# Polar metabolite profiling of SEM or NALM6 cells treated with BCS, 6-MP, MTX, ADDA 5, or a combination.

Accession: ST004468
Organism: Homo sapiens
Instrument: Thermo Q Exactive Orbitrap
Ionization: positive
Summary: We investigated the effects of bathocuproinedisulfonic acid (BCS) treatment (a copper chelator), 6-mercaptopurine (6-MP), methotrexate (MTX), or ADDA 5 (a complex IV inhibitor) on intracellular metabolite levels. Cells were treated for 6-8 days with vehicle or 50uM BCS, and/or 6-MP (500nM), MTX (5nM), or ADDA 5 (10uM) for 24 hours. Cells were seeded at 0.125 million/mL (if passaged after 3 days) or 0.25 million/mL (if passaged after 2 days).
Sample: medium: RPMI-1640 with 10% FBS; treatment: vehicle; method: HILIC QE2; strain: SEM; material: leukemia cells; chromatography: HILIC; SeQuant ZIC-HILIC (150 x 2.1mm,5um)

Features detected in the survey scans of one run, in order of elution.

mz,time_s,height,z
113.107,368,1.7e5,-
310.068,368,1.4e5,-
171.124,368,1.4e5,-
102.128,368,9.8e4,-
196.060,370,9.5e5,-
788.614,370,3.8e5,-
275.123,370,3.6e5,-
761.586,370,2.3e5,-
299.123,370,2.0e5,-
146.060,370,2.0e5,-
270.090,370,1.8e5,-
363.046,370,1.4e5,-
254.096,370,1.4e5,-
251.095,370,1.2e5,-
184.060,370,1.1e5,-
159.092,370,1.1e5,-
216.087,371,6.3e5,-
190.071,371,2.8e5,-
663.452,371,1.4e5,-
228.232,371,1.2e5,-
331.113,373,2.2e5,-
147.092,373,1.2e5,-
172.141,374,1.5e5,-
216.134,375,8.5e5,-
213.087,375,3.4e5,-
198.104,375,1.7e5,-
150.056,375,1.5e5,-
246.135,375,1.3e5,-
144.081,375,1.1e5,-
290.240,375,1.0e5,-
113.023,377,8.6e5,-
155.069,377,7.4e5,-
104.053,377,6.0e5,-
516.038,377,3.0e5,-
137.045,377,2.9e5,-
140.044,377,2.9e5,-
155.075,377,1.6e5,-
460.203,377,1.6e5,-
146.980,377,1.6e5,-
156.029,377,1.5e5,-
143.082,378,7.9e5,-
217.082,378,6.7e5,-
273.083,378,6.4e5,-
160.060,378,6.3e5,-
256.056,378,6.2e5,-
234.072,378,5.2e5,-
272.087,378,3.7e5,-
209.103,378,3.3e5,-
172.072,378,3.2e5,-
142.050,378,2.9e5,-
185.103,378,2.5e5,-
294.081,378,2.4e5,-
185.056,378,2.3e5,-
556.032,378,2.3e5,-
232.119,378,2.2e5,-
220.082,378,2.2e5,-
178.097,378,2.2e5,-
207.124,378,2.1e5,-
199.071,378,2.1e5,-
172.067,378,2.1e5,-
196.108,378,2.1e5,-
283.092,378,1.9e5,-
245.114,378,1.9e5,-
410.073,378,1.8e5,-
223.119,378,1.6e5,-
171.088,378,1.6e5,-
172.108,378,1.6e5,-
186.087,378,1.5e5,-
224.114,378,1.4e5,-
135.080,378,1.4e5,-
194.092,378,1.4e5,-
128.071,378,1.4e5,-
273.108,378,1.4e5,-
101.107,378,1.3e5,-
240.050,378,1.3e5,-
182.104,378,1.2e5,-
264.108,378,1.1e5,-
192.050,380,1.2e6,-
131.082,380,1.0e6,-
84.044,380,7.6e5,-
155.093,380,6.3e5,-
117.066,380,5.9e5,-
170.092,380,5.3e5,-
138.076,380,4.7e5,-
193.108,380,4.4e5,-
233.077,380,4.3e5,-
174.040,380,4.3e5,-
195.088,380,2.8e5,-
216.061,380,2.6e5,-
107.065,380,2.1e5,-
139.123,380,2.0e5,-
157.072,380,1.9e5,-
180.088,380,1.7e5,-
320.069,380,1.7e5,-
428.083,380,1.7e5,-
162.103,380,1.6e5,-
166.071,380,1.4e5,-
230.103,380,1.3e5,-
210.061,380,1.3e5,-
215.130,380,1.2e5,-
